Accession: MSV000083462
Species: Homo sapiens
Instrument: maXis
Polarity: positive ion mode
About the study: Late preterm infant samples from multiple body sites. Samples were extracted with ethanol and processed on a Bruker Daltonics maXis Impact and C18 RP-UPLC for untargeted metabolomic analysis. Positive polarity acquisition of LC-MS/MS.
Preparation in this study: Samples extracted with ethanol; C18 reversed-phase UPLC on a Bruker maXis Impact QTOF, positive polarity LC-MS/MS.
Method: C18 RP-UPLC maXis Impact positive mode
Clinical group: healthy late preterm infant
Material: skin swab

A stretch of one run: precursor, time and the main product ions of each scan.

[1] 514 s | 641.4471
89.0614 <11>
117.0924 <16>
133.0884 <20>
325.2052 <46>
326.2114 <9>
337.1125 <29>
338.1167 <10>
389.2596 <11>
447.3061 <13>
621.4249 <9>
638.3792 <12>
638.4457 <11>
639.3955 <8>
641.4460 <1000>

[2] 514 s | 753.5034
339.2621 <18>
367.1215 <39>
383.2827 <17>
401.2930 <19>
445.3262 <119>
446.3374 <20>
489.3526 <54>
490.3567 <18>
507.2819 <37>
533.3790 <17>
749.9690 <18>
751.4610 <20>
751.5347 <93>
753.5034 <1000>

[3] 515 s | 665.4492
323.0959 <151>
325.2034 <48>
339.2601 <51>
357.2682 <29>
365.1391 <64>
367.1266 <37>
401.2972 <174>
402.2953 <54>
445.2995 <42>
445.3318 <45>
463.2545 <60>
525.2859 <34>
663.4005 <129>
663.4802 <267>
663.9059 <56>
665.4488 <1000>

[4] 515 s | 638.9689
117.0959 <410>
233.1839 <172>
325.2036 <1000>
326.2116 <176>
337.1129 <498>
389.2611 <295>
447.2925 <172>
505.3426 <211>
621.4307 <240>
635.4382 <512>
636.4444 <517>
637.3995 <431>

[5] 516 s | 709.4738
115.0751 <28>
117.0926 <45>
175.1338 <37>
186.1286 <31>
323.0956 <89>
337.1107 <51>
365.1061 <24>
365.1448 <359>
366.1434 <88>
367.1227 <75>
383.2883 <43>
401.2964 <133>
445.3237 <100>
446.3353 <26>
489.3466 <40>
507.2824 <30>
551.3049 <24>
706.4249 <44>
707.4178 <59>
707.5076 <146>
707.9227 <31>
709.4771 <1000>

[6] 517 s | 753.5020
323.0896 <31>
367.1224 <105>
383.2765 <21>
401.2969 <86>
445.3202 <72>
446.3254 <32>
447.3367 <20>
489.3460 <29>
490.3532 <17>
507.2870 <17>
525.2988 <13>
533.3718 <13>
749.9610 <18>
750.4998 <17>
751.4725 <35>
751.5343 <66>
753.5022 <1000>

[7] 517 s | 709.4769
87.0449 <24>
108.0908 <38>
175.1343 <21>
323.0936 <94>
337.1118 <35>
357.2614 <26>
365.0868 <19>
365.1422 <250>
366.1471 <67>
367.1163 <33>
401.2950 <113>
427.3123 <24>
445.3225 <83>
446.3286 <32>
447.3055 <21>
621.4328 <20>
706.3965 <27>
706.4820 <23>
707.4267 <51>
707.5038 <113>
707.9388 <35>
709.4778 <1000>

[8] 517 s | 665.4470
323.0949 <105>
325.2069 <34>
357.2706 <41>
365.1378 <46>
401.2954 <160>
402.3086 <39>
437.2342 <21>
445.3148 <22>
525.2885 <23>
662.4470 <31>
663.3979 <73>
663.4810 <161>
663.9113 <37>
665.4487 <1000>

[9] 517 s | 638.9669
117.0942 <244>
175.1363 <398>
325.2061 <1000>
337.1093 <477>
401.3004 <282>
505.3507 <177>
635.4418 <588>
636.4096 <286>
636.4493 <338>
637.3441 <204>
637.4014 <586>

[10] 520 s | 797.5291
184.0765 <15>
279.0699 <21>
323.0957 <33>
339.2643 <14>
357.2647 <15>
358.2738 <12>
367.1181 <52>
383.2856 <19>
401.2908 <27>
411.1373 <14>
445.3229 <77>
446.3280 <16>
489.3436 <28>
490.3506 <10>
505.3419 <10>
507.2698 <16>
794.5031 <15>
795.5562 <41>
797.5292 <1000>

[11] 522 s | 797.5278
117.0893 <12>
184.0775 <17>
279.0693 <11>
295.2388 <11>
323.0921 <35>
339.2570 <21>
357.2630 <12>
367.1201 <31>
368.1244 <11>
383.2813 <12>
401.2962 <42>
411.1469 <25>
419.2260 <11>
445.3203 <54>
446.3170 <12>
463.2559 <19>
489.3444 <24>
507.2770 <11>
551.3019 <19>
795.5173 <21>
795.5670 <30>
797.5279 <1000>

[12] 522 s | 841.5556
323.0930 <46>
357.2670 <13>
365.1434 <32>
367.1181 <56>
401.2957 <30>
411.1517 <39>
427.3158 <15>
445.3260 <34>
463.2508 <14>
489.3518 <33>
490.3512 <12>
507.2775 <25>
533.3724 <19>
839.5804 <46>
841.5559 <1000>

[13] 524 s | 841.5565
323.0949 <35>
367.1143 <30>
401.2971 <38>
411.1440 <36>
445.3214 <47>
446.3257 <15>
463.2537 <21>
471.3365 <12>
489.3514 <27>
490.3810 <14>
507.2766 <13>
839.5748 <26>
841.5576 <1000>

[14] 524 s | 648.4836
87.0442 <23>
99.0822 <26>
108.0881 <33>
117.0928 <136>
137.1064 <19>
175.1384 <60>
337.1118 <1000>
338.1135 <139>
645.4991 <58>
646.3958 <33>

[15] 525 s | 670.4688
87.0443 <8>
117.0919 <12>
157.1050 <11>
175.1387 <12>
325.2073 <12>
337.1139 <13>
358.2775 <9>
365.1447 <15>
505.3495 <8>
621.4453 <9>
667.4492 <56>
667.5297 <39>
668.4045 <18>
668.4509 <23>
668.5258 <25>
670.4678 <1000>

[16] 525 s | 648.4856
87.0457 <51>
99.0797 <29>
108.0849 <61>
115.0775 <32>
117.0932 <118>
137.1100 <37>
157.1269 <52>
169.0331 <21>
175.1360 <65>
233.1796 <37>
337.1116 <1000>
338.1165 <144>
645.4551 <35>
645.5040 <45>
646.3876 <18>
646.4932 <36>

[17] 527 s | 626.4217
291.9468 <13>
337.1088 <17>
358.2711 <15>
393.9755 <17>
413.9794 <16>
456.9995 <15>
477.0028 <15>
478.0085 <16>
478.9996 <22>
540.0225 <32>
541.0193 <103>
542.0251 <21>
559.0295 <47>
603.4297 <33>
622.0410 <45>
623.0433 <1000>
623.3863 <32>
623.4265 <54>
623.4930 <22>
624.0477 <259>
624.3852 <19>
626.4202 <393>

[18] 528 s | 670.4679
117.0932 <18>
175.1395 <7>
325.2098 <17>
365.1437 <7>
366.1462 <7>
387.2394 <7>
389.2614 <15>
407.2038 <16>
447.3034 <7>
487.3288 <6>
503.3285 <7>
505.3385 <15>
561.3795 <6>
563.3915 <13>
617.3190 <6>
667.0833 <6>
667.4566 <36>
667.5242 <20>
668.4209 <13>
668.4645 <15>
670.4681 <1000>

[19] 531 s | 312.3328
88.0763 <99>
105.0339 <152>
149.0620 <320>
310.3185 <35>
312.3323 <1000>

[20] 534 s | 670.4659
115.0795 <23>
117.0909 <20>
169.0161 <19>
197.0135 <24>
215.0229 <18>
325.2011 <33>
365.1435 <34>
389.2613 <18>
407.2065 <34>
666.4474 <36>
667.0984 <18>
667.4109 <89>
667.4490 <98>
667.5195 <44>
668.4398 <38>
670.4639 <1000>

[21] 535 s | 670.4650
169.0092 <25>
175.1342 <29>
325.2081 <30>
365.1394 <49>
407.2088 <24>
667.0883 <35>
667.4446 <182>
668.4339 <64>
670.4637 <1000>

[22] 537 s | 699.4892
115.0776 <8>
117.0926 <13>
157.1261 <10>
175.1203 <17>
233.1806 <11>
389.2605 <8>
505.3481 <18>
563.3882 <11>
621.4194 <10>
679.4708 <9>
696.4333 <20>
696.9451 <15>
697.4159 <11>
697.4714 <9>
699.4880 <1000>

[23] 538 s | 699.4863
117.0911 <30>
157.1215 <7>
175.1368 <6>
186.1293 <10>
244.1734 <5>
331.2145 <9>
337.1133 <7>
384.3341 <8>
385.3471 <7>
389.2603 <14>
447.3027 <16>
505.3473 <8>
563.3892 <13>
621.4158 <6>
622.4235 <6>
679.4711 <9>
696.4495 <15>
696.9278 <7>
697.4820 <8>
699.4862 <1000>

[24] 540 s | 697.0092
100.0849 <309>
117.0940 <1000>
175.1359 <596>
186.1271 <585>
313.2085 <396>
331.2160 <345>
337.1124 <498>
384.3391 <367>
389.2615 <829>
447.2981 <858>
487.3372 <280>
505.3480 <575>
563.3835 <447>
564.4026 <309>
621.4370 <604>
622.4318 <287>
679.4730 <404>
693.4916 <658>
694.4879 <833>
695.4579 <746>

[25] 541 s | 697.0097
105.0707 <90>
115.0770 <104>
175.1373 <156>
215.1490 <95>
233.1763 <94>
313.2000 <88>
331.2143 <87>
355.3065 <100>
384.3327 <1000>
385.3441 <103>
389.2596 <193>
401.3578 <525>
402.3645 <99>
447.3019 <88>
505.3406 <181>
563.3911 <141>
621.4249 <172>
665.6082 <309>
679.4648 <132>
693.4706 <116>
694.4829 <114>
695.4659 <127>

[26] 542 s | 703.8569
115.0774 <23>
117.0936 <29>
159.1179 <25>
175.1377 <30>
355.3079 <90>
356.3108 <24>
365.1431 <158>
366.1490 <28>
384.3330 <1000>
385.3376 <283>
386.3385 <39>
401.2924 <27>
401.3602 <499>
402.3640 <151>
403.3744 <22>
665.6089 <304>
666.6087 <171>
667.6229 <34>
699.9915 <195>
700.4910 <488>
700.9937 <193>
701.4968 <97>

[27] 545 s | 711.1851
108.0866 <76>
117.0914 <89>
137.1108 <70>
166.1311 <83>
175.1372 <98>
186.1242 <38>
233.1818 <69>
279.0652 <56>
323.0948 <61>
337.1111 <34>
357.2669 <94>
365.1415 <141>
366.1464 <86>
401.2923 <75>
445.3236 <61>
447.2991 <38>
563.3806 <37>
621.4231 <48>
707.8359 <50>
708.3462 <58>
708.4898 <42>
709.4734 <1000>

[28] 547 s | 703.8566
108.0864 <69>
115.0751 <71>
117.0911 <202>
157.1255 <73>
166.1280 <44>
175.1354 <142>
233.1799 <64>
309.2274 <36>
355.3068 <76>
365.1421 <456>
366.1461 <95>
384.3325 <1000>
385.3361 <271>
401.2929 <54>
401.3597 <431>
402.3611 <160>
665.6098 <380>
666.6114 <179>
699.9833 <124>
700.4869 <285>
700.9933 <155>
701.5274 <135>

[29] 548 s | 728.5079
117.0935 <27>
157.1254 <11>
175.1348 <21>
186.1267 <12>
215.1475 <11>
233.1792 <13>
389.2602 <10>
447.2926 <19>
505.3448 <16>
563.3864 <15>
621.4258 <16>
679.4701 <14>
724.9667 <60>
725.5055 <282>
725.6193 <28>
725.8406 <297>
725.9766 <10>
726.1734 <262>
726.5067 <135>
726.8457 <42>
728.5076 <1000>

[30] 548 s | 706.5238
87.0448 <191>
101.0954 <87>
108.0865 <246>
115.0764 <218>
117.0926 <636>
137.1095 <137>
157.1252 <229>
175.1355 <455>
233.1792 <160>
337.1127 <104>
357.2658 <182>
365.1439 <1000>
366.1489 <239>
367.1187 <95>
385.3354 <92>
401.2976 <144>
702.9658 <186>
703.4673 <228>
703.5402 <127>
703.6431 <170>
704.5430 <85>
704.6425 <95>

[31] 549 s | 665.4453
87.0446 <36>
108.0893 <28>
117.0937 <32>
157.1262 <23>
175.1351 <28>
279.0663 <34>
313.2411 <78>
323.0909 <44>
325.2060 <51>
357.2668 <77>
365.1428 <52>
393.2134 <41>
401.2946 <68>
419.2275 <26>
437.2386 <46>
481.2646 <35>
662.4474 <114>
662.9535 <83>
663.2980 <52>
663.4015 <34>
663.4681 <200>
665.4461 <1000>

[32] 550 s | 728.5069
117.0944 <15>
175.1380 <13>
186.1292 <18>
233.1788 <6>
313.2084 <6>
365.1487 <6>
389.2556 <20>
447.2981 <16>
505.3401 <19>
563.3923 <7>
621.4248 <14>
679.4622 <7>
724.9755 <22>
725.5054 <140>
725.6204 <11>
725.8396 <160>
725.9782 <7>
726.1747 <118>
726.4271 <7>
726.5059 <60>
726.8428 <22>
728.5078 <1000>

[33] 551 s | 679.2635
175.1341 <23>
323.0962 <27>
337.1112 <502>
338.1130 <53>
339.1178 <18>
364.3674 <34>
365.1426 <1000>
365.3683 <19>
366.1459 <237>
367.1465 <17>
381.3914 <175>
382.3992 <39>
645.6378 <156>
646.6364 <37>
677.4525 <51>

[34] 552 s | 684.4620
157.1057 <32>
337.1114 <36>
364.3672 <51>
365.1405 <52>
366.1483 <110>
367.1483 <67>
381.3885 <300>
382.3986 <91>
383.4014 <30>
645.6404 <233>
646.6417 <205>
647.6371 <30>
661.4509 <44>
661.9625 <33>
680.9543 <125>
681.4525 <164>
681.9606 <38>
684.4634 <1000>

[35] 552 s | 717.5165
115.0771 <396>
117.0925 <897>
157.1072 <452>
175.1366 <725>
186.1269 <389>
233.1784 <312>
313.2065 <369>
331.2158 <317>
371.2483 <269>
389.2565 <946>
409.2744 <232>
438.2946 <262>
447.3011 <1000>
448.3018 <304>
467.3133 <250>
505.3443 <934>
506.3505 <279>
563.3840 <707>
621.4238 <540>
622.4295 <253>
679.4704 <576>
680.4772 <242>

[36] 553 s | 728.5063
117.0921 <18>
157.1259 <7>
175.1335 <15>
313.2058 <12>
337.1096 <52>
338.1073 <9>
371.2501 <7>
389.2560 <15>
447.3001 <16>
505.3419 <9>
563.3926 <10>
564.3879 <7>
621.4213 <8>
679.4698 <15>
724.9772 <12>
725.5043 <98>
725.8431 <146>
725.9639 <8>
726.1732 <83>
726.5062 <45>
726.8457 <19>
728.5079 <1000>

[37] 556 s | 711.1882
87.0456 <77>
99.0820 <74>
108.0874 <139>
115.0764 <167>
117.0903 <170>
137.1096 <110>
157.1223 <112>
166.1306 <72>
175.1369 <161>
233.1794 <118>
291.2238 <64>
323.0929 <82>
365.1397 <171>
366.1458 <110>
389.2605 <77>
401.2969 <159>
505.3467 <69>
563.3876 <134>
679.4700 <87>
708.4071 <81>
709.4283 <584>
709.4726 <1000>

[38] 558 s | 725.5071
108.0858 <40>
115.0775 <74>
117.0929 <65>
157.1064 <37>
157.1252 <84>
175.1343 <54>
337.1104 <141>
371.2453 <64>
389.2600 <43>
401.2953 <46>
409.2747 <69>
438.7975 <40>
447.2977 <65>
467.3159 <73>
505.3410 <45>
621.4209 <53>
667.3335 <36>
679.4713 <37>
721.9839 <37>
723.3991 <157>
723.4879 <385>
725.5059 <1000>

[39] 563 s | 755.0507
117.0939 <154>
157.1087 <101>
175.1345 <115>
186.1234 <92>
215.1473 <67>
233.1766 <66>
331.2114 <83>
337.1035 <83>
367.1174 <89>
389.2586 <217>
401.2935 <64>
445.3285 <66>
447.3011 <229>
505.3419 <168>
563.3866 <159>
564.3939 <62>
621.4266 <218>
622.4372 <84>
679.4695 <145>
737.5113 <69>
751.5285 <68>
753.4996 <1000>

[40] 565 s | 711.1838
99.0816 <93>
108.0858 <220>
115.0790 <112>
117.0922 <181>
137.1074 <81>
157.1235 <112>
166.1311 <112>
175.1349 <127>
233.1814 <229>
323.0938 <92>
337.1135 <71>
357.2650 <101>
365.1394 <313>
366.1419 <172>
389.2518 <100>
401.2915 <172>
505.3332 <96>
563.3868 <127>
621.4224 <110>
679.4661 <85>
707.5001 <72>
709.4706 <1000>

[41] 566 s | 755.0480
115.0765 <107>
117.0932 <187>
157.1104 <70>
175.1363 <124>
186.1235 <83>
233.1767 <68>
313.2019 <117>
323.0890 <74>
387.2390 <70>
389.2586 <169>
445.3094 <76>
447.2946 <189>
505.3486 <133>
506.3401 <82>
561.3690 <69>
563.3835 <82>
621.4283 <100>
679.4679 <91>
737.5103 <89>
751.5236 <68>
753.4244 <139>
753.4961 <1000>

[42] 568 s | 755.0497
115.0745 <128>
117.0918 <76>
156.0989 <80>
175.1352 <112>
186.1271 <114>
323.0930 <86>
337.1086 <97>
367.1216 <76>
387.2377 <79>
389.2577 <197>
401.2983 <108>
445.3172 <87>
447.3016 <110>
448.3045 <79>
505.3417 <104>
561.3697 <94>
621.4329 <85>
679.4707 <82>
737.4993 <97>
737.5463 <82>
752.5321 <85>
753.4999 <1000>

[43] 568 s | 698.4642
101.0610 <49>
337.1053 <49>
384.3324 <153>
675.4550 <43>
698.4555 <1000>

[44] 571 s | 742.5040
99.0813 <28>
115.0758 <100>
117.0944 <32>
157.1066 <22>
173.1213 <25>
175.1361 <29>
329.2043 <25>
331.2198 <20>
387.2416 <52>
389.2591 <38>
445.2841 <36>
447.2995 <58>
503.3252 <24>
505.3398 <58>
506.3500 <23>
563.3795 <38>
621.4276 <37>
679.4647 <55>
719.5121 <33>
737.5146 <40>
738.5073 <22>
742.5048 <1000>

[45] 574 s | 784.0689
99.0797 <460>
115.0758 <410>
117.0912 <1000>
157.1075 <453>
175.1371 <681>
186.1236 <425>
215.1492 <487>
233.1788 <312>
291.2226 <283>
389.2590 <794>
447.2957 <906>
505.3437 <856>
563.3868 <811>
621.4286 <993>
622.4258 <300>
679.4720 <410>
725.4990 <815>
725.8417 <708>
726.1695 <446>
726.5180 <348>
737.5128 <460>
738.5083 <321>

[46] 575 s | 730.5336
59.0492 <49>
87.0450 <68>
99.0819 <53>
108.0870 <222>
117.0924 <201>
137.1078 <122>
157.1264 <112>
166.1303 <99>
175.1361 <112>
195.1519 <44>
233.1798 <100>
389.2662 <53>
447.2937 <80>
505.3448 <76>
563.3839 <129>
679.4722 <82>
704.9692 <60>
705.4792 <49>
727.4785 <1000>
727.9801 <807>
728.4819 <309>
728.9821 <194>

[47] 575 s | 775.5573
99.0802 <257>
115.0775 <399>
117.0916 <887>
157.1054 <301>
157.1223 <291>
175.1360 <623>
186.1256 <286>
233.1771 <386>
313.2050 <213>
331.2113 <338>
371.2437 <198>
389.2554 <687>
447.2994 <1000>
505.3406 <646>
506.3438 <232>
561.3688 <221>
563.3846 <716>
564.3876 <251>
621.4248 <629>
679.4707 <532>
680.4736 <202>
737.5082 <517>

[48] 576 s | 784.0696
117.0921 <810>
157.1096 <421>
175.1366 <579>
186.1279 <451>
215.1494 <263>
233.1799 <462>
313.2022 <309>
389.2541 <741>
390.2610 <244>
447.3054 <693>
448.3010 <274>
505.3435 <1000>
506.3426 <235>
563.3831 <400>
621.4236 <976>
679.4704 <473>
680.4661 <281>
698.4514 <302>
725.5086 <488>
725.8329 <460>
726.1722 <734>
737.5096 <406>

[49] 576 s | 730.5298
87.0439 <78>
99.0806 <94>
108.0861 <154>
115.0753 <81>
117.0914 <171>
137.1067 <94>
157.1248 <127>
166.1307 <59>
175.1352 <133>
233.1790 <112>
331.2148 <44>
417.2493 <42>
447.3029 <59>
505.3381 <79>
563.3873 <75>
679.4786 <48>
704.4786 <47>
726.8415 <74>
727.4806 <1000>
727.9830 <796>
728.4836 <479>
728.9875 <196>

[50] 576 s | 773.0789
99.0811 <250>
115.0766 <361>
117.0920 <769>
157.1068 <330>
157.1230 <303>
175.1333 <512>
186.1268 <198>
233.1773 <442>
313.2016 <196>
331.2155 <271>
387.2408 <204>
389.2559 <718>
390.2595 <211>
445.2842 <257>
447.3004 <1000>
505.3418 <774>
506.3453 <204>
563.3846 <743>
564.3844 <195>
621.4282 <535>
679.4670 <470>
737.5082 <435>

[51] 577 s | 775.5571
115.0766 <554>
117.0919 <945>
157.1075 <360>
157.1237 <310>
175.1352 <776>
186.1279 <379>
233.1777 <382>
331.2142 <370>
387.2415 <290>
389.2552 <801>
445.2838 <413>
447.2989 <1000>
448.3016 <313>
503.3264 <293>
505.3399 <803>
506.3457 <271>
561.3687 <261>
563.3844 <866>
621.4288 <741>
622.4293 <264>
679.4667 <567>
737.5103 <553>

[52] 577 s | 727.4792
87.0440 <68>
99.0828 <53>
108.0882 <114>
115.0745 <67>
117.0922 <130>
137.1096 <58>
157.1274 <64>
166.1333 <56>
175.1371 <64>
195.1512 <46>
233.1794 <98>
389.2486 <55>
505.3477 <62>
563.3856 <70>
621.4167 <56>
679.4693 <53>
680.4720 <39>
704.9736 <61>
724.4963 <36>
725.5048 <586>
725.8388 <696>
727.4812 <1000>

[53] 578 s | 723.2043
87.0455 <462>
108.0863 <729>
115.0755 <260>
117.0934 <1000>
157.1222 <448>
175.1342 <774>
233.1833 <592>
438.2960 <342>
447.2974 <267>
505.3311 <281>
538.3705 <377>
704.4715 <401>
720.9878 <264>
721.4960 <260>

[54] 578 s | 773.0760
115.0765 <628>
117.0918 <815>
157.1064 <295>
157.1236 <311>
175.1357 <591>
233.1796 <294>
313.2012 <269>
331.2142 <323>
387.2395 <294>
389.2572 <766>
445.2812 <351>
447.3002 <1000>
448.3007 <253>
503.3265 <249>
505.3421 <860>
563.3865 <796>
621.4247 <617>
622.4269 <265>
679.4672 <587>
680.4736 <248>
737.5100 <533>
771.5201 <864>

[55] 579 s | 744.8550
108.0870 <38>
115.0776 <31>
117.0907 <89>
175.1401 <43>
337.1068 <33>
389.2625 <51>
438.2937 <39>
447.2953 <84>
467.3166 <58>
583.3992 <30>
664.0418 <33>
742.4973 <60>
742.9994 <76>
744.8506 <1000>

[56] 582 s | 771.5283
99.0817 <27>
115.0764 <61>
117.0953 <54>
156.0963 <30>
157.1258 <55>
175.1365 <76>
337.1036 <31>
387.2385 <38>
389.2515 <44>
445.2856 <33>
447.2997 <73>
503.3162 <29>
505.3436 <57>
563.3783 <82>
621.4255 <99>
679.4692 <62>
737.5098 <85>
771.5249 <1000>

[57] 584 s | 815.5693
157.1221 <10>
175.1342 <22>
186.1305 <9>
233.1736 <17>
244.1707 <12>
331.2202 <11>
337.1093 <12>
389.2568 <15>
447.2985 <28>
448.2995 <9>
467.3056 <10>
505.3372 <13>
563.3793 <23>
564.3854 <9>
612.4238 <10>
621.4251 <23>
679.4651 <15>
737.5092 <10>
770.5230 <10>
795.5603 <9>
815.5692 <1000>

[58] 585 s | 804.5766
99.0810 <356>
115.0775 <365>
117.0924 <1000>
157.1066 <356>
157.1237 <331>
175.1353 <692>
186.1271 <469>
233.1784 <417>
313.2000 <258>
331.2162 <341>
389.2547 <685>
447.2958 <922>
448.3020 <331>
505.3411 <885>
563.3856 <701>
621.4233 <574>
622.4346 <305>
679.4678 <709>
737.5088 <611>
745.1865 <490>
745.5230 <292>
795.5495 <416>

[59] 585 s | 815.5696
99.0809 <12>
117.0916 <15>
157.1234 <9>
175.1320 <13>
186.1270 <15>
244.1663 <9>
291.2228 <5>
337.1102 <7>
389.2530 <19>
447.2969 <17>
448.2986 <8>
487.3480 <5>
505.3385 <22>
563.3782 <17>
564.3919 <11>
603.4169 <5>
621.4229 <13>
679.4796 <10>
680.4656 <6>
737.4991 <8>
795.5583 <7>
815.5683 <1000>

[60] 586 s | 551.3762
174.0768 <95>
183.0773 <72>
232.1162 <87>
249.0657 <50>
251.0601 <60>
261.1381 <81>
296.2620 <72>
551.3762 <1000>

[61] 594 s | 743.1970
117.0911 <635>
175.1360 <496>
233.1758 <454>
291.2221 <308>
371.2395 <327>
380.2433 <385>
409.2702 <842>
438.2962 <681>
438.7941 <615>
447.3015 <465>
467.3138 <1000>
496.3345 <688>
496.8383 <792>
525.3595 <323>
525.8694 <346>
554.3705 <492>
558.0225 <315>
564.3744 <358>
621.4185 <388>
655.3812 <312>
679.4711 <431>
737.5045 <350>

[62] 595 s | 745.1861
115.0760 <16>
117.0912 <30>
215.1479 <18>
351.2137 <15>
389.2526 <21>
409.2682 <41>
409.7717 <18>
438.2900 <29>
447.3011 <16>
467.3170 <34>
496.3370 <39>
496.8445 <20>
505.3389 <19>
525.8502 <18>
554.3647 <28>
554.8811 <18>
563.3690 <18>
612.4368 <16>
621.4230 <19>
679.4629 <52>
737.5110 <18>
745.1864 <1000>

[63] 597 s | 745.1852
117.0915 <31>
157.1224 <19>
175.1359 <18>
186.1262 <24>
380.2567 <20>
389.2569 <21>
409.2735 <37>
409.7712 <16>
438.2893 <38>
447.2973 <42>
467.3093 <34>
496.3320 <26>
496.8282 <21>
525.3601 <28>
525.8594 <17>
554.8889 <17>
583.4035 <18>
621.4057 <20>
679.4688 <18>
680.4700 <17>
737.5072 <31>
745.1861 <1000>
